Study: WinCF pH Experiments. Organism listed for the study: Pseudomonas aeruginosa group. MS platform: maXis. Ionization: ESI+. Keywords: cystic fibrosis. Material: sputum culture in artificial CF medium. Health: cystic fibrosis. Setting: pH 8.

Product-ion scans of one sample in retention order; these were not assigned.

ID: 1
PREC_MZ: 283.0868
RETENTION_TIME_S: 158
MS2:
68.0352[105]
81.0313[98]
97.0723[75]
107.0501[128]
107.0871[119]
109.0980[96]
119.0348[105]
120.0833[77]
121.1028[114]
130.0791[68]
135.0336[98]
135.1167[138]
136.0607[999]
137.0600[61]
140.9857[112]
145.0315[101]
149.1346[79]
156.0737[86]
160.9412[100]
161.0622[140]
177.1305[108]
188.9295[96]
205.1915[101]
205.2115[89]
216.1018[86]
221.1483[56]
229.1234[94]
240.9035[89]
257.0929[73]
259.0280[61]
281.2296[91]

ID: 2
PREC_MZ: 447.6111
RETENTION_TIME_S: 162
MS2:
68.9087[99]
81.0331[151]
112.0515[118]
116.8811[139]
120.0637[133]
135.0280[120]
136.0622[999]
137.0665[149]
150.0716[107]
152.0564[713]
158.0617[111]
161.0572[143]
167.1043[126]
171.0824[143]
203.1069[135]
216.0898[404]
217.0877[93]
217.1199[130]
232.0799[122]
253.1433[147]
270.1634[162]
272.8656[116]
277.1278[122]
290.1226[107]
318.1533[133]
318.7989[101]
323.0722[189]
333.0848[97]
349.0343[99]
367.1105[103]
369.1548[137]
370.2708[200]
391.4695[95]
399.1327[185]
416.0309[99]
445.2149[139]

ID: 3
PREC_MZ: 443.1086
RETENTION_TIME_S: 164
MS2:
81.0313[148]
109.0482[119]
110.0698[159]
123.0553[139]
127.0811[117]
129.0997[139]
135.0327[146]
136.0598[999]
137.0607[124]
145.0579[137]
145.1369[102]
147.0788[126]
149.1905[115]
152.0574[601]
153.0735[188]
185.0884[177]
197.0980[206]
215.1415[110]
216.0960[124]
227.1299[113]
231.1046[146]
232.0856[110]
234.9735[128]
238.1440[99]
278.0750[128]
305.0622[108]
322.6650[124]
325.1442[139]
332.0746[117]
344.1827[108]
359.1446[106]
369.2006[106]
369.2312[122]
383.2149[135]
411.2483[113]
416.2012[102]

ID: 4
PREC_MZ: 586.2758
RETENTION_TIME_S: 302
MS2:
101.0609[109]
118.0874[242]
118.9057[113]
129.1050[167]
145.1035[105]
184.1002[130]
186.0988[115]
199.1799[113]
209.1227[123]
210.1300[132]
221.0834[138]
227.1870[148]
231.1319[105]
241.1938[132]
247.1794[102]
255.2478[107]
271.2003[132]
306.9609[159]
338.2579[102]
340.1639[102]
354.2151[109]
380.3371[107]
412.2824[295]
412.3699[180]
413.2894[165]
438.8044[130]
462.0820[127]
473.2888[98]
488.2988[999]
488.3917[111]
489.3029[366]
504.2629[109]
510.3205[117]
524.3041[109]
537.2319[100]
566.1773[144]

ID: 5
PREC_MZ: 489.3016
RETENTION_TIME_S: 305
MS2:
136.0752[114]
145.0532[74]
152.9875[106]
176.1083[88]
205.1263[98]
223.2642[82]
225.0946[80]
226.0858[95]
258.9486[77]
267.0848[124]
291.1226[72]
303.1905[90]
314.2407[76]
319.2359[84]
321.2599[106]
333.1178[79]
347.1729[74]
379.2951[101]
386.1978[148]
395.2603[132]
398.1091[103]
413.2672[459]
418.6871[82]
419.0247[80]
427.2804[77]
428.1314[79]
430.2870[103]
431.2877[80]
447.2392[109]
452.1458[100]
460.3830[82]
466.2009[77]
470.2909[298]
486.3864[82]
487.1977[74]
489.3006[999]

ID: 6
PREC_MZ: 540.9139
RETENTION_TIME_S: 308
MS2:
93.0338[62]
97.0156[52]
121.0292[46]
135.0013[46]
153.0010[212]
181.0639[70]
182.0736[113]
197.0228[51]
200.9555[212]
200.9826[54]
202.9509[191]
202.9908[54]
210.0667[270]
211.0708[94]
233.8537[47]
274.0313[91]
299.1053[79]
300.1177[92]
327.3129[49]
352.9471[633]
353.9534[117]
354.9453[999]
355.9500[172]
356.9496[50]
378.7648[47]
379.0344[899]
380.0344[215]
380.0813[64]
381.0312[679]
382.0355[170]
442.9254[59]
443.9393[60]
444.9284[50]
459.9469[122]
538.9161[127]
540.9120[526]

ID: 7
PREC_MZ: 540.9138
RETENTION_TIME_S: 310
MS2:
87.0885[54]
121.0275[53]
151.9885[50]
153.0005[348]
200.9541[99]
202.9522[89]
210.0674[405]
211.0715[93]
211.9986[53]
212.0767[52]
229.1026[50]
248.2307[64]
268.0994[57]
274.0351[60]
290.9781[50]
308.9459[50]
343.2175[56]
352.9490[646]
353.9505[332]
354.9458[724]
355.9452[213]
365.0064[50]
379.0339[744]
379.0892[66]
380.0365[298]
381.0303[999]
382.0338[192]
384.0251[67]
386.0065[66]
442.9351[72]
446.9177[66]
458.9411[65]
459.9466[68]
460.9516[60]
538.9109[182]
540.9117[756]

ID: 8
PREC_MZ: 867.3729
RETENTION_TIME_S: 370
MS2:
97.0960[20]
119.0879[23]
140.0881[23]
265.3336[30]
327.1190[20]
366.9739[20]
389.9691[22]
397.1104[23]
411.4746[31]
421.1394[23]
437.1920[54]
438.2017[35]
441.2190[21]
453.1679[999]
453.2445[44]
454.1707[256]
455.1689[100]
457.5428[20]
491.3795[20]
606.5689[24]
659.9174[24]
687.0140[20]
864.7092[28]

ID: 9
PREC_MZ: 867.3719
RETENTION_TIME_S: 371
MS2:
136.0821[80]
145.0651[84]
159.1532[88]
204.0855[108]
206.0639[66]
231.0986[74]
279.1951[81]
301.1425[80]
307.2674[73]
314.2792[71]
430.0211[67]
437.1929[257]
438.2057[74]
447.2558[67]
452.3104[71]
453.1675[999]
453.2305[123]
454.1667[441]
455.1653[175]
455.3023[84]
474.2664[99]
506.0722[71]
513.2253[70]
551.1376[75]
564.5323[101]
603.5370[77]
605.5394[78]
607.5893[77]
628.0536[75]
629.8733[89]
674.2766[85]
711.5391[70]
716.8993[89]
810.1826[74]
836.3207[67]
854.5208[117]

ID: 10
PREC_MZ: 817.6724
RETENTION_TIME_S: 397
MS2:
104.1049[51]
124.9990[44]
140.0738[56]
184.0735[999]
185.0751[103]
257.2045[59]
265.2718[43]
268.1772[71]
278.9275[43]
284.8842[49]
308.2262[45]
383.2732[52]
405.2158[43]
425.9169[47]
433.2292[44]
437.1949[75]
447.0370[53]
462.3551[42]
476.2913[43]
499.1867[44]
518.3249[108]
524.2809[44]
535.4545[57]
546.4300[45]
551.5159[43]
562.1024[51]
577.5042[46]
590.8314[51]
600.2032[48]
612.1953[54]
629.2097[50]
656.6218[45]
701.3842[54]
720.6566[52]
773.4854[47]
815.7050[50]

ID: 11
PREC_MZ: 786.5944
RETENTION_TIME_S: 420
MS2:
103.9000[68]
164.9296[84]
180.0577[64]
184.0735[999]
185.0801[67]
227.1805[67]
263.1937[94]
265.2811[64]
280.8360[70]
301.1511[77]
311.3186[60]
322.2469[73]
330.2968[67]
337.2694[69]
379.2826[60]
389.2068[61]
411.1267[66]
419.2720[60]
421.1179[67]
421.2321[66]
464.8026[83]
479.1569[70]
486.2581[83]
572.1942[61]
577.5130[62]
604.5151[79]
604.5469[58]
605.5410[187]
605.6153[73]
643.1065[68]
644.9074[61]
647.5907[94]
675.6234[63]
736.3590[69]
775.3098[72]
784.5639[63]

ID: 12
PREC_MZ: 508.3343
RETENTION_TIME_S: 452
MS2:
104.1082[706]
125.0879[243]
135.0752[158]
140.0674[451]
141.1723[237]
142.0641[170]
149.0254[170]
161.1304[199]
171.0590[161]
172.9543[132]
183.0955[311]
184.0733[311]
201.1569[214]
214.0554[138]
232.1241[149]
236.1757[135]
256.2682[179]
269.2102[199]
301.1447[199]
301.2068[152]
321.2348[141]
323.1259[138]
336.3262[229]
337.3255[167]
347.9583[243]
358.2261[190]
367.3195[999]
367.3582[214]
407.2592[170]
413.2947[167]
479.2448[138]
487.3246[135]
499.8311[141]
506.4121[138]
506.5508[161]
508.3336[703]

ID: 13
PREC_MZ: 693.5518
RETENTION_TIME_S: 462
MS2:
86.0933[172]
109.1022[155]
184.0733[484]
185.0794[262]
231.0926[160]
255.1525[166]
271.2166[163]
278.2376[149]
284.2245[262]
284.3150[180]
288.1151[160]
308.2944[234]
314.8505[155]
318.1783[166]
326.3056[273]
327.3130[158]
335.2798[194]
339.2553[172]
341.3109[180]
355.2565[186]
379.2718[158]
380.2557[163]
380.2983[158]
384.1691[172]
391.2731[158]
397.1101[152]
399.2957[177]
401.2484[166]
409.2435[191]
506.3854[155]
550.5176[735]
551.5161[411]
552.5317[999]
553.5371[622]
554.5457[357]
581.5334[155]

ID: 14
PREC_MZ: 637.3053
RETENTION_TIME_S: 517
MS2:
83.0515[110]
107.0830[110]
121.0264[87]
140.0646[87]
142.1828[115]
172.1111[87]
184.0727[87]
215.1214[98]
221.1397[90]
249.1868[92]
279.1570[98]
286.3130[90]
297.1808[89]
319.2573[98]
321.2379[107]
333.2869[101]
337.0251[203]
338.0219[176]
350.2464[96]
357.2902[104]
363.2932[107]
393.0869[353]
394.0891[124]
395.3297[89]
447.8196[102]
450.1657[89]
476.1822[92]
495.4128[139]
496.4893[90]
525.1793[667]
527.1919[96]
534.6505[95]
581.2422[999]
582.2446[375]
583.2455[197]
637.3044[423]

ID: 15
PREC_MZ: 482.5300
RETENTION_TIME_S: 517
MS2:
116.0703[84]
119.0835[94]
121.0613[98]
123.1194[107]
129.0699[128]
131.1059[126]
133.1073[105]
140.0669[105]
140.1022[114]
161.8859[108]
164.1192[108]
168.1752[98]
173.1375[115]
184.0706[96]
226.2562[96]
226.8816[91]
230.2444[94]
245.1772[93]
254.2852[187]
258.2816[126]
265.0034[110]
276.9626[84]
282.3196[142]
308.9913[101]
309.2080[94]
339.2848[94]
383.2192[91]
403.3218[84]
422.4008[103]
452.4292[87]
462.3643[100]
464.5190[220]
465.3439[101]
465.5258[100]
480.5415[135]
482.5298[999]

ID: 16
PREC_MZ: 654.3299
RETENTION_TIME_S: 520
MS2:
98.9181[81]
118.0823[67]
119.0803[117]
124.0876[72]
138.0533[81]
141.0731[77]
149.0216[77]
171.1317[70]
204.0836[116]
255.2412[84]
277.1145[83]
281.2462[78]
282.2739[67]
284.3383[78]
286.3067[127]
295.1894[93]
301.1385[140]
319.2569[72]
323.7048[68]
337.0237[117]
339.2880[76]
376.3235[77]
379.2742[86]
379.9996[68]
393.0822[219]
394.0863[123]
469.1147[86]
525.1870[174]
581.2415[999]
582.2459[262]
637.3058[530]
637.6398[77]
638.1365[78]
638.3052[342]
638.4930[69]
640.3328[69]

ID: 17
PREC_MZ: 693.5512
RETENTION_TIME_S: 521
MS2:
109.1001[79]
133.0842[82]
138.1302[89]
166.0985[74]
184.0723[585]
196.0362[75]
200.1263[114]
225.1420[74]
264.2717[77]
284.2955[120]
309.2775[90]
326.3114[86]
327.1149[87]
337.1549[94]
340.1123[83]
364.2830[75]
365.1826[82]
375.2859[149]
379.2821[102]
384.1143[83]
389.1916[75]
394.3497[87]
409.2632[83]
443.3336[78]
508.5658[81]
532.5154[83]
550.5226[202]
551.5170[210]
552.3752[89]
552.5356[999]
553.5382[548]
554.5425[178]
555.5441[81]
637.2975[118]
690.9419[85]
691.4436[110]

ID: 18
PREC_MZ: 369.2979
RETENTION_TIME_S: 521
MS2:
77.0360[137]
81.0725[164]
82.9429[130]
93.0695[164]
105.0738[140]
107.0832[151]
109.0972[198]
121.1028[124]
123.1105[144]
128.1479[135]
144.0924[115]
147.1172[128]
158.1019[117]
158.1918[142]
163.1493[146]
165.1292[158]
189.1205[117]
193.1995[140]
200.1125[130]
205.1690[124]
213.1172[128]
214.1341[122]
247.1607[137]
265.2688[140]
268.2557[209]
268.2994[214]
283.2503[162]
299.2679[135]
305.2938[151]
307.8742[126]
311.2931[115]
312.2986[115]
324.3289[367]
355.2725[119]
367.2366[115]
369.2951[999]

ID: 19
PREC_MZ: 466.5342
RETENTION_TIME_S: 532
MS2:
101.0748[50]
112.9454[45]
131.0806[53]
135.1144[43]
140.0706[63]
147.1144[49]
150.1339[48]
153.1275[50]
181.1170[50]
184.0703[51]
186.0769[46]
187.1441[44]
189.1600[46]
195.1187[51]
199.0479[78]
200.0981[50]
212.1025[72]
214.2437[44]
237.1510[53]
237.2153[45]
242.1731[50]
242.2783[111]
247.1041[44]
252.2742[44]
255.2380[44]
268.3008[85]
277.2104[45]
283.3134[75]
325.2803[54]
332.8344[44]
371.3080[44]
413.8078[47]
451.5115[46]
464.2290[47]
464.2741[56]
466.5334[999]

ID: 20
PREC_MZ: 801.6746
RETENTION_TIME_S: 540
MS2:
104.1072[28]
124.9982[50]
143.0755[29]
146.9821[45]
184.0740[999]
185.0740[67]
186.0773[29]
253.2809[31]
264.2688[226]
265.2727[71]
265.9892[38]
266.9975[43]
282.0054[34]
282.2762[36]
283.9986[175]
289.0272[29]
298.3473[29]
356.3490[41]
445.3290[35]
473.3258[28]
502.5040[43]
520.5074[32]
547.2598[39]
602.5802[144]
603.5894[74]
604.5917[36]
605.5489[36]
605.6123[34]
620.5969[96]
621.5972[35]
661.6091[110]
662.6134[43]
690.4089[41]
782.6516[58]
784.6589[33]
801.6771[31]

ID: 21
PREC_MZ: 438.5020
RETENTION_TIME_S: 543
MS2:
95.0907[115]
97.0370[89]
109.1084[91]
111.0437[115]
136.0611[104]
150.0341[144]
151.0780[217]
156.0388[94]
161.1328[104]
168.1079[101]
178.9819[96]
189.0087[101]
195.1521[110]
201.0553[118]
225.1897[111]
228.1705[103]
239.1511[113]
240.0742[94]
254.2463[118]
255.0907[120]
282.3172[104]
303.1485[96]
317.2886[106]
321.1241[97]
329.3116[103]
331.1719[101]
347.1057[106]
377.2571[97]
378.4202[99]
387.8006[94]
391.2412[108]
391.2727[91]
393.2608[91]
404.0161[118]
414.2122[91]
438.5025[999]

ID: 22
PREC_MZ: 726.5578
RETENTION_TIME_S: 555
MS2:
135.1169[135]
146.9830[129]
177.1652[110]
181.1642[126]
184.0727[473]
185.0726[241]
228.1889[126]
247.2514[151]
250.1216[151]
279.2699[161]
308.3139[135]
311.2563[108]
335.2364[108]
336.2563[113]
337.2774[213]
339.2888[337]
340.2897[193]
362.2733[113]
387.3239[113]
390.2737[188]
392.2850[126]
413.3072[120]
520.5034[149]
532.2953[112]
534.8759[120]
542.4949[751]
543.4964[255]
585.5629[112]
587.5056[126]
588.5316[142]
589.5425[179]
666.4865[999]
667.4878[319]
668.5004[140]
722.5870[115]
726.5634[244]

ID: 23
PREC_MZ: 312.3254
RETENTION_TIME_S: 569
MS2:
64.9652[174]
91.0523[126]
99.0843[150]
105.0665[166]
107.0851[159]
124.0828[143]
128.1118[102]
131.0830[81]
132.0840[140]
137.0973[105]
144.0565[114]
145.1058[178]
148.0926[76]
150.0902[126]
172.0853[221]
175.0599[124]
179.1389[83]
189.0717[183]
192.0902[133]
197.1678[121]
199.0648[117]
199.9914[117]
200.1517[121]
217.2166[81]
227.0970[97]
230.1464[109]
235.1625[109]
255.1270[102]
268.2652[145]
270.2745[126]
271.1968[133]
284.1038[78]
284.1674[78]
285.1534[136]
310.3083[105]
312.3231[999]

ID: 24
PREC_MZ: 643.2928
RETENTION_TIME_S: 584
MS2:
86.0970[137]
101.0690[131]
121.0635[117]
157.1062[121]
161.0296[98]
196.0169[103]
199.0089[105]
202.0433[92]
203.1270[94]
204.0885[99]
227.1452[101]
233.2250[108]
245.2737[90]
274.1776[114]
281.1222[110]
283.1165[103]
283.2570[96]
287.3094[128]
293.1680[90]
311.1405[98]
333.2884[106]
339.3507[114]
345.2829[96]
399.2523[101]
424.3395[99]
510.1815[92]
535.3448[110]
572.4144[103]
627.3670[92]
627.5837[101]
640.2330[98]
640.4091[98]
641.1940[103]
641.4205[130]
641.5917[130]
643.2896[999]

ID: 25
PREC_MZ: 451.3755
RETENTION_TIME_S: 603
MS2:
101.0749[239]
104.1049[326]
106.0673[248]
107.0851[235]
116.9843[287]
124.0891[287]
135.1214[348]
137.1299[282]
139.1109[239]
142.0665[235]
156.1706[278]
188.1435[243]
189.1619[348]
198.2221[278]
202.2212[378]
210.0925[365]
210.2164[278]
214.2096[300]
222.2345[274]
227.2528[239]
228.1000[487]
230.2459[439]
240.2336[999]
240.2672[308]
254.2846[630]
257.0388[261]
277.2072[256]
282.3140[508]
296.2594[243]
419.3907[248]
434.3808[282]
436.4991[434]
448.3073[248]
448.3515[239]
449.2759[282]
449.3401[265]

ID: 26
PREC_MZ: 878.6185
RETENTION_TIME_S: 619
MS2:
86.0896[154]
89.0622[225]
104.1050[167]
108.0831[170]
124.0873[170]
125.0035[147]
163.0615[147]
184.0714[999]
185.0784[263]
247.2388[172]
253.2694[190]
264.2692[347]
268.0025[303]
272.2489[157]
283.9991[311]
305.9810[415]
309.2849[162]
347.2692[182]
482.5274[271]
506.4919[286]
518.4922[422]
519.4948[314]
536.5035[931]
536.6057[157]
537.5075[440]
575.5102[167]
577.5245[255]
580.5374[175]
689.6318[278]
695.6765[218]
698.7237[149]
700.5429[162]
706.1837[157]
783.5613[149]
840.4827[180]
860.5971[215]

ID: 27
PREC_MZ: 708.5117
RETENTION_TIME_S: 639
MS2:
86.0989[42]
93.0703[38]
184.0735[999]
185.0753[112]
186.0861[39]
202.0830[39]
307.2399[41]
308.2512[54]
401.3922[60]
439.2000[59]
439.2339[44]
440.9227[38]
471.1726[39]
495.2670[333]
496.2729[118]
497.2751[51]
551.3308[775]
552.3317[291]
553.3395[50]
564.5025[95]
565.5233[56]
607.3911[852]
607.5061[38]
608.3958[431]
609.4000[72]
613.3758[39]
661.4607[45]
662.5193[59]
663.4528[701]
663.5371[42]
664.4592[390]
665.4622[145]
666.4505[47]
704.8123[53]
706.5353[84]
708.5103[120]

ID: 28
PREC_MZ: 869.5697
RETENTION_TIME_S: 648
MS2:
113.1316[34]
124.0857[35]
125.0636[32]
148.0875[33]
149.0720[32]
150.0670[199]
151.0682[37]
162.1035[35]
164.1218[43]
165.1133[105]
166.0923[36]
166.1373[39]
167.0794[34]
184.0722[82]
190.0956[38]
202.1101[60]
204.1186[117]
204.1433[37]
205.1074[131]
205.1377[59]
206.1281[58]
207.1242[999]
207.1614[92]
207.1928[33]
208.0435[37]
208.1135[148]
209.1042[204]
209.1517[60]
210.1091[46]
210.1475[44]
283.1768[39]
313.3058[34]
339.3032[33]
482.5234[41]
521.5771[35]
599.5518[33]

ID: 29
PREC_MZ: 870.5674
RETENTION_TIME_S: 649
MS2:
56.0211[35]
108.0647[34]
117.8419[42]
118.0901[43]
121.0746[35]
125.0726[58]
147.0594[34]
149.0742[44]
150.0643[43]
151.1151[34]
165.1138[134]
166.0981[67]
175.2050[39]
188.1030[54]
190.1177[47]
193.1529[41]
204.1189[39]
204.1525[42]
205.1098[82]
206.1066[61]
207.1246[999]
208.1119[338]
209.1024[164]
211.0868[34]
211.1649[34]
214.1490[39]
247.0892[35]
294.0847[35]
495.2741[38]
552.3439[48]
590.4996[40]
663.4550[38]
664.4429[35]
685.4312[39]
712.6865[57]
813.5885[38]

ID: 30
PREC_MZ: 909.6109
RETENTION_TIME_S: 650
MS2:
46.0685[59]
78.1059[42]
124.0868[221]
135.0432[45]
165.1652[52]
183.1739[85]
187.0930[46]
190.1012[57]
203.0961[43]
243.1230[48]
244.1184[65]
245.0861[49]
245.1365[79]
245.1473[68]
246.1481[72]
247.1248[98]
247.1672[999]
247.2190[53]
248.1694[121]
249.1389[196]
249.1890[59]
250.1223[55]
251.1564[40]
253.1281[43]
275.7437[49]
283.0166[47]
294.2756[42]
305.9802[45]
390.3347[53]
426.2709[59]
448.5104[48]
453.1701[46]
628.5385[52]
663.4412[57]
685.4337[60]
738.5515[44]

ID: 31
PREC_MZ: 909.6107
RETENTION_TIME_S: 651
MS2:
86.1007[57]
124.0878[273]
125.0880[54]
134.0930[45]
206.1441[113]
207.1309[49]
218.7694[62]
239.2375[54]
241.2371[49]
242.1859[46]
243.0900[65]
243.1296[80]
244.1573[65]
244.2099[49]
245.0963[72]
245.1438[52]
245.1834[82]
246.0994[46]
246.1573[53]
246.2366[50]
247.1664[999]
248.1696[90]
249.1363[189]
251.1773[45]
251.2432[47]
283.0315[56]
287.1477[47]
315.2670[48]
411.2931[43]
563.3055[44]
603.5498[49]
607.1588[50]
608.3874[52]
646.6569[42]
758.5715[50]
906.7625[70]

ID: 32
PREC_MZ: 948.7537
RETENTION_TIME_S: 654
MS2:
97.0645[69]
107.0728[75]
115.0744[69]
166.0981[105]
239.1051[84]
243.0836[100]
274.1675[84]
283.1318[77]
284.1675[127]
285.1284[222]
285.1837[72]
286.2522[69]
286.3021[90]
287.1340[83]
287.2031[75]
288.1971[376]
288.2906[72]
289.1761[158]
291.2275[88]
298.2026[73]
337.2481[70]
551.3154[119]
558.2584[83]
573.6654[87]
598.5099[94]
607.1044[87]
607.3899[216]
608.3913[271]
623.6229[72]
649.6016[72]
663.4518[999]
664.4561[340]
665.4679[105]
780.5660[73]
783.5557[76]
948.7451[100]

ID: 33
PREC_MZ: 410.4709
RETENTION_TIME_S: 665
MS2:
97.0783[105]
109.0961[75]
111.1173[83]
123.1172[91]
136.0752[93]
137.0602[75]
149.0218[96]
156.1310[97]
157.0115[77]
160.1203[91]
169.0425[77]
173.1349[72]
175.1521[81]
183.1011[73]
184.0761[129]
193.0891[124]
195.0969[86]
199.1211[89]
213.1115[86]
214.2505[77]
226.2144[93]
229.1208[110]
264.2888[83]
289.2873[78]
294.3025[94]
306.3102[78]
307.2851[86]
312.1888[110]
321.2209[77]
343.2728[115]
371.1133[81]
375.7998[80]
386.8819[81]
396.4016[83]
408.4279[97]
410.4724[999]

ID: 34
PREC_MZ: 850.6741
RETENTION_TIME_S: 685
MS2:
131.0718[159]
166.0963[118]
173.0670[141]
184.0723[351]
184.0977[127]
213.1115[157]
221.1427[131]
252.1231[129]
262.0412[148]
269.1225[118]
270.9125[120]
281.0434[131]
286.3097[143]
299.0630[208]
309.9391[166]
313.2796[219]
371.0933[134]
372.2247[138]
396.4294[143]
422.2375[122]
425.1057[136]
485.3438[138]
490.5207[129]
550.5043[166]
555.4872[122]
580.1211[143]
594.5227[148]
605.5339[131]
606.5665[141]
674.6389[125]
686.6219[150]
781.5681[178]
792.5824[150]
794.6106[159]
848.6135[131]
850.6699[999]

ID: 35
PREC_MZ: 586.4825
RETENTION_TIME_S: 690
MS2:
86.1008[105]
90.9501[127]
97.0412[114]
97.0980[142]
101.0691[123]
109.0775[129]
132.1048[110]
133.0661[105]
133.0868[129]
161.1156[142]
165.1115[135]
167.9950[122]
218.1409[103]
223.1397[107]
247.2735[101]
258.2757[118]
284.2719[110]
286.1250[101]
287.9402[122]
288.1291[101]
308.2921[419]
308.3317[153]
311.2952[112]
312.2955[185]
325.3212[161]
389.3534[101]
396.1804[120]
431.3709[109]
456.4129[116]
500.4233[109]
538.2792[123]
541.4106[105]
568.5000[114]
583.6160[200]
584.6017[123]
586.4821[999]

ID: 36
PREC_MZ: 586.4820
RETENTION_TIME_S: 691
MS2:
99.1162[134]
109.1025[154]
121.1010[132]
125.0972[140]
132.1187[185]
151.0981[143]
167.1023[125]
175.1393[118]
215.1858[143]
239.1981[132]
257.0938[132]
277.2677[118]
291.1538[127]
299.3072[125]
306.2691[123]
307.3129[140]
308.2975[419]
309.3015[140]
325.3288[134]
326.3005[149]
326.3305[127]
334.1994[185]
376.2169[134]
437.9358[132]
460.4140[127]
461.3785[134]
465.2292[123]
466.5335[143]
478.4328[120]
479.5683[123]
524.5649[123]
525.6080[118]
542.4609[125]
565.5263[140]
584.6164[265]
586.4825[999]

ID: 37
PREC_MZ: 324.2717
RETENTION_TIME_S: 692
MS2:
95.0737[140]
99.0174[91]
100.0188[144]
107.0876[114]
112.0225[96]
114.0344[91]
115.0729[112]
125.1306[94]
149.0211[158]
154.0712[288]
161.1209[98]
168.0829[73]
175.1658[82]
180.0827[133]
186.0994[82]
194.0742[117]
196.1177[114]
211.1001[98]
212.0918[121]
222.1613[149]
229.1876[133]
239.1368[162]
249.1875[103]
251.1809[98]
272.1841[64]
279.0913[119]
282.1716[137]
283.3247[128]
286.3147[130]
291.2659[103]
294.1976[137]
296.1066[135]
310.3180[114]
322.1823[119]
322.2915[112]
324.2709[999]

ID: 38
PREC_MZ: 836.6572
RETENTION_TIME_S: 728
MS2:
91.0618[90]
95.0792[70]
109.1002[77]
111.1193[75]
121.1007[76]
123.1150[87]
140.0645[77]
161.0801[70]
163.1149[77]
184.0725[999]
185.0776[153]
196.1422[90]
223.1632[70]
247.2513[76]
264.2628[72]
267.2636[89]
283.0161[80]
299.2575[86]
300.2590[72]
339.2921[83]
346.3586[76]
361.2768[91]
441.3024[72]
446.3570[82]
483.5323[83]
487.5576[73]
508.5799[72]
523.6127[77]
577.5192[80]
582.4932[79]
641.4708[76]
652.5463[77]
660.6323[73]
738.4606[79]
834.6180[135]
836.6596[646]

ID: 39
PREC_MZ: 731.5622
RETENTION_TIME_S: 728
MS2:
81.0690[36]
84.9462[37]
85.1039[41]
89.0603[33]
97.1038[32]
98.1053[43]
107.0873[49]
109.1002[32]
120.0660[32]
132.1046[38]
151.0733[37]
170.1971[34]
184.0740[999]
184.1221[34]
185.0789[96]
196.1060[44]
207.2213[32]
294.3263[32]
308.2994[48]
316.1464[32]
321.0605[40]
329.2062[32]
337.2710[46]
339.2906[125]
339.3543[45]
340.2881[64]
359.2881[33]
392.2884[44]
442.3260[35]
490.5072[36]
509.6069[32]
589.5239[95]
590.5258[48]
591.5289[42]
591.6382[41]
672.6286[33]

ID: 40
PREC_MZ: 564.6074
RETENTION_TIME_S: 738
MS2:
93.0684[180]
95.0832[140]
115.0852[137]
121.1030[183]
163.0769[170]
230.1420[150]
236.2402[160]
241.2774[160]
254.3216[140]
264.2708[560]
264.3277[152]
282.2822[218]
282.3176[751]
283.2773[160]
283.3217[165]
296.2839[134]
301.2452[157]
305.2954[175]
320.3275[145]
323.3194[180]
345.2019[134]
393.3091[254]
404.2209[170]
429.4078[134]
480.5084[145]
495.5703[177]
509.5132[188]
520.5839[322]
522.5643[312]
548.5241[142]
561.4025[140]
561.4615[150]
562.5213[236]
562.6006[231]
562.6833[172]
564.6032[999]
